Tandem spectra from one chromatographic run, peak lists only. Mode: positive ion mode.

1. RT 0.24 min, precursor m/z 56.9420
moz: 55.933; i: 100.0,
moz: 56.933; i: 3.5

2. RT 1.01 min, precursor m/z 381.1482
moz: 51.939; i: 53.2,
moz: 56.046; i: 59.6,
moz: 81.057; i: 46.0,
moz: 96.081; i: 62.6,
moz: 105.066; i: 100.0,
moz: 111.066; i: 48.4,
moz: 115.054; i: 62.9,
moz: 117.069; i: 54.1,
moz: 120.085; i: 42.7,
moz: 121.103; i: 75.4,
moz: 125.087; i: 45.0,
moz: 143.084; i: 40.6,
moz: 160.052; i: 54.8,
moz: 182.097; i: 60.1

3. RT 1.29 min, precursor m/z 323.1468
moz: 53.033; i: 7.6,
moz: 91.044; i: 100.0,
moz: 92.047; i: 8.1,
moz: 103.043; i: 7.8,
moz: 105.058; i: 11.9,
moz: 115.040; i: 42.4,
moz: 116.047; i: 46.9,
moz: 117.057; i: 8.3,
moz: 119.067; i: 8.8,
moz: 127.037; i: 14.5,
moz: 128.047; i: 24.9,
moz: 129.054; i: 18.0,
moz: 131.070; i: 12.3,
moz: 141.054; i: 16.2

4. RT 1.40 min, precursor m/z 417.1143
moz: 51.017; i: 31.0,
moz: 55.046; i: 49.1,
moz: 77.028; i: 30.8,
moz: 81.024; i: 42.9,
moz: 91.042; i: 89.1,
moz: 102.023; i: 29.0,
moz: 109.012; i: 39.2,
moz: 128.044; i: 27.4,
moz: 144.063; i: 18.8,
moz: 147.035; i: 100.0,
moz: 148.036; i: 24.5,
moz: 158.039; i: 33.5,
moz: 167.050; i: 44.8,
moz: 173.086; i: 57.1

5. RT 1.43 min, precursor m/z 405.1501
moz: 55.011; i: 33.6,
moz: 67.047; i: 66.1,
moz: 77.028; i: 42.3,
moz: 81.059; i: 38.4,
moz: 95.039; i: 65.1,
moz: 105.057; i: 52.5,
moz: 115.041; i: 45.3,
moz: 119.071; i: 40.2,
moz: 123.028; i: 100.0,
moz: 127.037; i: 35.4,
moz: 128.046; i: 45.1,
moz: 131.069; i: 71.6,
moz: 134.015; i: 36.6,
moz: 159.062; i: 48.6

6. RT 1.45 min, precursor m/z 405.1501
moz: 55.017; i: 100.0,
moz: 65.038; i: 83.9,
moz: 67.052; i: 37.0,
moz: 83.046; i: 56.1,
moz: 91.053; i: 78.9,
moz: 95.044; i: 56.4,
moz: 107.045; i: 60.9,
moz: 116.057; i: 44.8,
moz: 117.066; i: 78.1,
moz: 119.084; i: 36.5,
moz: 123.082; i: 36.8,
moz: 128.060; i: 67.2,
moz: 142.074; i: 38.2,
moz: 144.052; i: 65.8

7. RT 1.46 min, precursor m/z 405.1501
moz: 55.046; i: 74.4,
moz: 67.045; i: 63.1,
moz: 77.029; i: 53.5,
moz: 91.043; i: 100.0,
moz: 105.057; i: 63.1,
moz: 106.065; i: 35.1,
moz: 107.071; i: 40.2,
moz: 108.047; i: 42.6,
moz: 115.047; i: 27.6,
moz: 119.072; i: 65.3,
moz: 121.049; i: 40.5,
moz: 123.030; i: 52.5,
moz: 131.068; i: 29.0,
moz: 142.058; i: 62.5

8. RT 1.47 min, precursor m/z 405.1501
moz: 65.031; i: 100.0,
moz: 67.046; i: 44.4,
moz: 69.025; i: 63.9,
moz: 92.044; i: 44.7,
moz: 101.029; i: 28.9,
moz: 105.053; i: 44.5,
moz: 106.062; i: 35.6,
moz: 107.038; i: 33.8,
moz: 111.067; i: 32.7,
moz: 117.061; i: 38.3,
moz: 125.079; i: 30.2,
moz: 131.069; i: 32.6,
moz: 141.053; i: 66.6,
moz: 146.047; i: 40.9

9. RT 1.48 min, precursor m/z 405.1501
moz: 57.025; i: 76.5,
moz: 67.046; i: 69.3,
moz: 81.062; i: 100.0,
moz: 93.060; i: 86.7,
moz: 101.030; i: 68.4,
moz: 107.033; i: 66.1,
moz: 109.051; i: 74.2,
moz: 111.027; i: 60.8,
moz: 116.046; i: 81.9,
moz: 117.053; i: 73.9,
moz: 119.071; i: 70.8,
moz: 123.026; i: 85.0,
moz: 131.069; i: 96.1,
moz: 155.882; i: 64.3

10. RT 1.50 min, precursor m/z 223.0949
moz: 51.016; i: 51.6,
moz: 52.019; i: 19.8,
moz: 53.034; i: 8.8,
moz: 65.030; i: 36.4,
moz: 71.004; i: 16.4,
moz: 77.031; i: 100.0,
moz: 78.030; i: 15.4,
moz: 81.021; i: 8.2,
moz: 91.045; i: 48.1,
moz: 92.048; i: 9.9,
moz: 102.038; i: 10.7,
moz: 115.040; i: 53.7,
moz: 128.049; i: 9.7,
moz: 139.038; i: 10.0

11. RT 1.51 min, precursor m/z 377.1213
moz: 77.030; i: 24.0,
moz: 82.020; i: 14.3,
moz: 92.039; i: 36.4,
moz: 102.022; i: 18.7,
moz: 104.039; i: 18.7,
moz: 115.039; i: 8.8,
moz: 116.036; i: 8.7,
moz: 120.031; i: 23.7,
moz: 130.014; i: 30.5,
moz: 130.051; i: 36.4,
moz: 131.014; i: 8.5,
moz: 147.038; i: 100.0,
moz: 158.043; i: 10.1,
moz: 185.050; i: 17.5

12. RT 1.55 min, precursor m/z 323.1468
moz: 53.034; i: 31.6,
moz: 55.011; i: 30.8,
moz: 65.031; i: 45.1,
moz: 77.029; i: 77.1,
moz: 79.047; i: 68.2,
moz: 91.044; i: 100.0,
moz: 105.059; i: 70.6,
moz: 115.042; i: 53.1,
moz: 116.050; i: 45.7,
moz: 119.071; i: 31.5,
moz: 127.038; i: 30.8,
moz: 128.049; i: 44.1,
moz: 129.054; i: 43.7,
moz: 141.055; i: 52.5

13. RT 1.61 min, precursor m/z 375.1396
moz: 73.022; i: 39.9,
moz: 79.047; i: 24.8,
moz: 89.027; i: 100.0,
moz: 99.028; i: 37.9,
moz: 130.062; i: 30.4,
moz: 155.064; i: 42.4,
moz: 161.035; i: 42.1,
moz: 169.012; i: 47.9,
moz: 171.033; i: 42.5,
moz: 185.049; i: 74.6,
moz: 241.038; i: 3.3

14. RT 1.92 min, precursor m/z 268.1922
moz: 65.029; i: 11.4,
moz: 66.038; i: 15.4,
moz: 77.030; i: 44.9,
moz: 80.042; i: 29.0,
moz: 91.043; i: 31.7,
moz: 104.036; i: 12.6,
moz: 107.048; i: 31.4,
moz: 118.055; i: 35.9,
moz: 129.054; i: 18.1,
moz: 141.052; i: 12.3,
moz: 166.046; i: 26.3,
moz: 167.055; i: 100.0,
moz: 168.059; i: 27.0,
moz: 181.057; i: 12.5

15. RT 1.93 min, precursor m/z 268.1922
moz: 65.030; i: 31.0,
moz: 66.039; i: 30.3,
moz: 77.032; i: 77.0,
moz: 80.041; i: 61.3,
moz: 91.045; i: 64.7,
moz: 107.048; i: 47.6,
moz: 117.043; i: 32.0,
moz: 118.052; i: 100.0,
moz: 128.046; i: 34.0,
moz: 129.055; i: 30.5,
moz: 166.047; i: 54.1,
moz: 167.053; i: 87.5,
moz: 168.060; i: 77.9,
moz: 169.066; i: 28.7

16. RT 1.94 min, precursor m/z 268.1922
moz: 51.016; i: 20.7,
moz: 65.030; i: 28.0,
moz: 66.038; i: 17.4,
moz: 77.030; i: 72.3,
moz: 91.044; i: 20.7,
moz: 93.044; i: 20.2,
moz: 107.048; i: 29.2,
moz: 117.042; i: 41.0,
moz: 118.051; i: 58.6,
moz: 129.052; i: 24.3,
moz: 154.046; i: 16.1,
moz: 167.053; i: 100.0,
moz: 168.060; i: 65.7,
moz: 181.057; i: 16.5

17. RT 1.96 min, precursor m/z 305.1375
moz: 51.017; i: 22.5,
moz: 55.047; i: 35.6,
moz: 65.032; i: 30.8,
moz: 67.046; i: 23.5,
moz: 77.031; i: 70.2,
moz: 79.045; i: 42.0,
moz: 91.045; i: 100.0,
moz: 103.041; i: 25.2,
moz: 115.042; i: 65.5,
moz: 116.047; i: 37.5,
moz: 128.050; i: 22.8,
moz: 129.047; i: 14.1,
moz: 141.052; i: 63.0,
moz: 143.061; i: 17.1

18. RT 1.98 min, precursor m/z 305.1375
moz: 51.018; i: 19.5,
moz: 53.033; i: 21.1,
moz: 55.011; i: 21.8,
moz: 65.031; i: 50.0,
moz: 68.986; i: 19.3,
moz: 69.023; i: 16.3,
moz: 77.029; i: 100.0,
moz: 79.045; i: 28.1,
moz: 91.044; i: 82.3,
moz: 95.037; i: 14.9,
moz: 115.042; i: 34.0,
moz: 128.046; i: 59.2,
moz: 131.033; i: 23.4,
moz: 141.053; i: 25.4

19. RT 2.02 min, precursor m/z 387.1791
moz: 53.031; i: 3.6,
moz: 65.030; i: 3.0,
moz: 77.029; i: 52.6,
moz: 79.045; i: 52.4,
moz: 91.043; i: 10.4,
moz: 93.058; i: 6.4,
moz: 103.042; i: 17.9,
moz: 104.045; i: 2.6,
moz: 105.058; i: 100.0,
moz: 106.060; i: 10.0

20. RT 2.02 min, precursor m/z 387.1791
moz: 51.018; i: 3.1,
moz: 55.048; i: 3.1,
moz: 65.031; i: 2.6,
moz: 77.030; i: 53.5,
moz: 78.033; i: 3.1,
moz: 79.046; i: 39.8,
moz: 91.043; i: 14.5,
moz: 93.059; i: 2.6,
moz: 103.042; i: 13.9,
moz: 105.058; i: 100.0,
moz: 106.060; i: 4.4

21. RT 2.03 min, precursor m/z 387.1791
moz: 51.016; i: 7.2,
moz: 65.031; i: 3.9,
moz: 77.030; i: 48.9,
moz: 78.032; i: 3.2,
moz: 79.045; i: 50.0,
moz: 91.044; i: 4.3,
moz: 103.042; i: 12.5,
moz: 105.059; i: 100.0,
moz: 106.060; i: 5.2

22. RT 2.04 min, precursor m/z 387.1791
moz: 65.030; i: 3.9,
moz: 69.027; i: 2.2,
moz: 77.030; i: 44.6,
moz: 78.033; i: 2.4,
moz: 79.045; i: 49.6,
moz: 80.048; i: 4.4,
moz: 91.045; i: 4.7,
moz: 103.043; i: 15.3,
moz: 104.045; i: 3.2,
moz: 105.058; i: 100.0,
moz: 106.060; i: 17.2

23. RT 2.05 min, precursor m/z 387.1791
moz: 51.016; i: 3.2,
moz: 53.033; i: 6.4,
moz: 65.032; i: 4.7,
moz: 77.030; i: 45.6,
moz: 78.033; i: 2.0,
moz: 79.045; i: 36.7,
moz: 91.045; i: 3.8,
moz: 103.042; i: 23.1,
moz: 105.058; i: 100.0,
moz: 106.061; i: 8.7

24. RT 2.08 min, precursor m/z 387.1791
moz: 51.031; i: 4.0,
moz: 53.047; i: 2.1,
moz: 77.052; i: 35.6,
moz: 78.055; i: 2.5,
moz: 79.068; i: 45.9,
moz: 80.071; i: 3.2,
moz: 91.069; i: 7.1,
moz: 103.071; i: 16.2,
moz: 105.088; i: 100.0,
moz: 106.091; i: 11.0

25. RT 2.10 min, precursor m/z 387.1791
moz: 51.031; i: 2.8,
moz: 77.052; i: 48.0,
moz: 78.052; i: 2.8,
moz: 79.068; i: 50.4,
moz: 80.069; i: 4.7,
moz: 91.069; i: 6.7,
moz: 103.071; i: 18.8,
moz: 105.088; i: 100.0,
moz: 106.089; i: 9.1,
moz: 119.067; i: 6.4

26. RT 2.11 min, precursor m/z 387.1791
moz: 51.032; i: 5.7,
moz: 65.051; i: 3.5,
moz: 77.052; i: 42.0,
moz: 79.068; i: 55.0,
moz: 91.071; i: 4.9,
moz: 103.070; i: 18.5,
moz: 104.075; i: 4.3,
moz: 105.089; i: 100.0,
moz: 106.091; i: 11.7,
moz: 119.066; i: 3.1

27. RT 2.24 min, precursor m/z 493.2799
moz: 55.064; i: 13.6,
moz: 57.067; i: 2.1,
moz: 72.094; i: 47.5,
moz: 103.072; i: 7.8,
moz: 120.103; i: 100.0,
moz: 121.106; i: 10.2

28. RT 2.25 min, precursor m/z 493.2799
moz: 55.047; i: 9.0,
moz: 72.072; i: 64.3,
moz: 73.075; i: 2.9,
moz: 77.028; i: 2.0,
moz: 103.041; i: 13.0,
moz: 120.067; i: 100.0,
moz: 121.070; i: 4.2

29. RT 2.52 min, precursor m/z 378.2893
moz: 55.053; i: 29.3,
moz: 92.051; i: 7.5,
moz: 93.056; i: 28.1,
moz: 107.060; i: 21.2,
moz: 108.066; i: 7.6,
moz: 117.044; i: 6.4,
moz: 119.059; i: 12.8,
moz: 166.062; i: 7.0,
moz: 167.071; i: 100.0,
moz: 168.078; i: 44.5,
moz: 169.083; i: 8.2,
moz: 184.098; i: 48.2,
moz: 185.104; i: 9.2,
moz: 195.092; i: 9.8

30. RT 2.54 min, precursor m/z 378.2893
moz: 55.053; i: 39.1,
moz: 92.049; i: 16.2,
moz: 93.057; i: 40.9,
moz: 94.059; i: 7.1,
moz: 107.059; i: 37.5,
moz: 119.059; i: 14.4,
moz: 166.065; i: 11.3,
moz: 167.071; i: 100.0,
moz: 168.077; i: 67.9,
moz: 169.084; i: 7.5,
moz: 183.090; i: 25.9,
moz: 184.098; i: 54.3,
moz: 185.101; i: 8.1,
moz: 195.089; i: 13.3

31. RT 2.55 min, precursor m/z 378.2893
moz: 55.064; i: 32.6,
moz: 92.066; i: 9.4,
moz: 93.073; i: 38.5,
moz: 107.077; i: 21.0,
moz: 108.086; i: 10.7,
moz: 117.062; i: 10.1,
moz: 166.094; i: 12.3,
moz: 167.102; i: 100.0,
moz: 168.110; i: 28.2,
moz: 169.114; i: 10.9,
moz: 183.126; i: 13.9,
moz: 184.131; i: 81.1,
moz: 185.136; i: 13.3,
moz: 195.122; i: 13.3

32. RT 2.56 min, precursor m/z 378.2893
moz: 55.064; i: 53.7,
moz: 81.070; i: 10.0,
moz: 92.064; i: 28.7,
moz: 93.072; i: 33.6,
moz: 107.078; i: 25.6,
moz: 108.085; i: 24.7,
moz: 119.082; i: 12.7,
moz: 167.101; i: 100.0,
moz: 168.108; i: 49.0,
moz: 169.114; i: 9.8,
moz: 182.121; i: 9.7,
moz: 183.121; i: 11.0,
moz: 184.131; i: 60.8,
moz: 195.129; i: 19.2

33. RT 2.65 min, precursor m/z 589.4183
moz: 55.032; i: 41.7,
moz: 57.048; i: 100.0,
moz: 67.027; i: 53.3,
moz: 70.037; i: 79.2,
moz: 88.041; i: 71.2,
moz: 91.020; i: 68.2,
moz: 102.052; i: 60.2,
moz: 134.046; i: 35.3,
moz: 144.023; i: 33.7,
moz: 149.017; i: 35.0,
moz: 161.027; i: 37.8,
moz: 162.027; i: 41.6,
moz: 198.013; i: 43.3,
moz: 486.052; i: 32.9

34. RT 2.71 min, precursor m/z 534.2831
moz: 69.033; i: 11.1,
moz: 77.040; i: 6.3,
moz: 79.056; i: 9.4,
moz: 83.049; i: 13.5,
moz: 85.026; i: 8.0,
moz: 91.054; i: 11.8,
moz: 93.069; i: 16.9,
moz: 99.042; i: 4.7,
moz: 103.053; i: 7.0,
moz: 105.069; i: 100.0,
moz: 106.072; i: 10.3,
moz: 119.048; i: 9.2,
moz: 121.064; i: 9.7,
moz: 282.273; i: 9.3

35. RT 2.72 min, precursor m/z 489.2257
moz: 77.036; i: 9.8,
moz: 79.054; i: 15.0,
moz: 91.053; i: 12.2,
moz: 93.073; i: 2.2,
moz: 103.053; i: 6.7,
moz: 105.070; i: 100.0,
moz: 106.070; i: 8.8,
moz: 119.047; i: 3.5

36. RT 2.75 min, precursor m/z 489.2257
moz: 77.038; i: 12.8,
moz: 79.053; i: 12.5,
moz: 91.053; i: 5.1,
moz: 92.057; i: 2.8,
moz: 103.053; i: 8.0,
moz: 105.069; i: 100.0,
moz: 106.073; i: 11.2,
moz: 119.048; i: 4.9

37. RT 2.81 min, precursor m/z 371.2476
moz: 156.077; i: 2.3,
moz: 157.089; i: 14.7,
moz: 158.095; i: 7.9,
moz: 182.095; i: 5.4,
moz: 183.098; i: 2.2,
moz: 184.112; i: 16.0,
moz: 198.126; i: 2.6,
moz: 325.172; i: 4.6,
moz: 326.169; i: 3.6,
moz: 339.185; i: 100.0,
moz: 340.189; i: 32.7,
moz: 341.191; i: 2.2

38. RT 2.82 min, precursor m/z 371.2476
moz: 157.089; i: 11.3,
moz: 158.092; i: 9.7,
moz: 169.088; i: 3.4,
moz: 171.098; i: 2.7,
moz: 181.080; i: 3.4,
moz: 182.096; i: 5.4,
moz: 184.111; i: 14.7,
moz: 198.127; i: 3.0,
moz: 208.107; i: 3.6,
moz: 311.154; i: 3.8,
moz: 325.165; i: 10.0,
moz: 339.184; i: 100.0,
moz: 340.186; i: 23.0,
moz: 341.182; i: 4.4

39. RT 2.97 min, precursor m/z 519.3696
moz: 55.053; i: 3.2,
moz: 57.070; i: 100.0,
moz: 58.073; i: 7.1,
moz: 65.037; i: 3.2,
moz: 77.038; i: 7.8,
moz: 91.053; i: 10.1,
moz: 105.067; i: 4.1,
moz: 132.092; i: 5.3,
moz: 147.113; i: 9.3,
moz: 156.020; i: 21.0,
moz: 174.028; i: 6.2,
moz: 233.039; i: 3.1,
moz: 250.061; i: 64.6,
moz: 251.068; i: 8.7

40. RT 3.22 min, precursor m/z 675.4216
moz: 55.050; i: 39.0,
moz: 69.029; i: 30.4,
moz: 69.072; i: 21.2,
moz: 107.086; i: 100.0,
moz: 108.087; i: 38.4,
moz: 119.088; i: 52.7,
moz: 133.066; i: 33.5,
moz: 236.112; i: 26.1,
moz: 238.096; i: 21.1,
moz: 248.125; i: 26.8,
moz: 314.100; i: 24.6,
moz: 317.193; i: 27.2,
moz: 382.240; i: 23.3,
moz: 404.291; i: 21.5

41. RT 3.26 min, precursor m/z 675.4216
moz: 69.030; i: 45.4,
moz: 69.067; i: 33.7,
moz: 83.053; i: 43.9,
moz: 85.026; i: 33.8,
moz: 121.062; i: 28.8,
moz: 133.023; i: 52.2,
moz: 152.144; i: 27.5,
moz: 173.064; i: 19.6,
moz: 174.126; i: 100.0,
moz: 184.101; i: 36.4,
moz: 274.110; i: 32.5,
moz: 351.146; i: 18.5,
moz: 395.252; i: 13.5,
moz: 409.176; i: 13.5

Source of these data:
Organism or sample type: Antarctic bacteria
Acquired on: Agilent QTOF
Treatment: lipopolysaccharide (LPS)
Medium: ES
Title: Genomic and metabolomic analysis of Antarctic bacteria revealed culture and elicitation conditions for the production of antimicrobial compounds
